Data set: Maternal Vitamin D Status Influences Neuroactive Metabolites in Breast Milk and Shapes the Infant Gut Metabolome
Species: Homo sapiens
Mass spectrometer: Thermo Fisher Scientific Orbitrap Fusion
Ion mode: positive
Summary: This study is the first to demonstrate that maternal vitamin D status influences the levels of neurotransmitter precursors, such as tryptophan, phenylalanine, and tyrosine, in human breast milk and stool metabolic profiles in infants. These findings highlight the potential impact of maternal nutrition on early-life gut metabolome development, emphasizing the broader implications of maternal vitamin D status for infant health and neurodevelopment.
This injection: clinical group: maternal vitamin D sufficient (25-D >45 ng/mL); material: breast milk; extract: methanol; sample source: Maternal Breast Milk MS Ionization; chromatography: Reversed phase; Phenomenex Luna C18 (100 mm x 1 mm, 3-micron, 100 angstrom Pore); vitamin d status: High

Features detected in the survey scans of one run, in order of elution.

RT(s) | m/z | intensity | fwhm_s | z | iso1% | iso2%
911 | 363.1650 | 1.9e4 | 8 | - | - | -
913 | 285.2900 | 5.8e4 | 7 | 1 | 19 | -
914 | 274.2740 | 3.8e4 | 8 | 1 | 20 | -
915 | 165.9828 | 1.8e4 | 3 | - | - | -
915 | 371.3006 | 9.2e4 | 5 | 1 | 19 | -
918 | 152.9949 | 2.8e4 | 417 | - | - | -
918 | 185.1172 | 1.5e4 | 24 | - | - | -
921 | 372.3035 | 1.5e4 | 3 | - | - | -
921 | 301.2849 | 3.3e4 | 7 | - | - | -
921 | 369.3185 | 1.3e4 | 6 | - | - | -
922 | 201.9757 | 1.4e4 | 24 | - | - | -
923 | 371.2625 | 2.3e4 | 12 | - | - | -
923 | 371.3653 | 1.8e4 | 19 | - | - | -
923 | 371.2843 | 1.4e4 | 5 | - | - | -
924 | 371.3690 | 1.5e4 | 5 | - | - | -
925 | 125.0961 | 5.5e4 | 21 | - | - | -
926 | 371.3007 | 9.4e4 | 19 | 1 | 23 | -
926 | 165.9829 | 1.8e4 | 10 | - | - | -
927 | 371.3480 | 1.3e4 | 21 | - | - | -
928 | 199.9879 | 5.8e4 | 680 | - | - | -
929 | 201.9757 | 1.5e4 | 7 | - | - | -
930 | 192.0768 | 1.3e4 | 9 | - | - | -
931 | 372.3037 | 1.8e4 | 5 | - | - | -
931 | 200.2373 | 2.6e4 | 8 | - | - | -
932 | 371.4002 | 1.4e4 | 15 | - | - | -
933 | 156.1383 | 1.5e4 | 15 | - | - | -
934 | 384.2953 | 3.4e4 | 13 | - | - | -
934 | 412.3266 | 1.9e4 | 12 | - | - | -
935 | 367.2692 | 8.8e4 | 12 | 1 | 21 | -
935 | 403.0922 | 3.3e4 | 20 | - | - | -
935 | 225.1121 | 1.6e4 | 11 | - | - | -
936 | 389.2508 | 3.5e4 | 14 | 1 | 21 | -
936 | 372.3029 | 2.2e4 | 7 | - | - | -
936 | 165.9829 | 2.1e4 | 25 | - | - | -
938 | 371.3009 | 9.5e4 | 8 | 1 | 22 | -
939 | 293.1958 | 3.0e4 | 17 | - | - | -
940 | 288.2532 | 2.5e4 | 11 | - | - | -
940 | 214.2529 | 1.3e4 | 8 | - | - | -
943 | 136.0234 | 6.6e4 | 2 | - | - | -
943 | 117.0699 | 2.0e4 | 13 | - | - | -
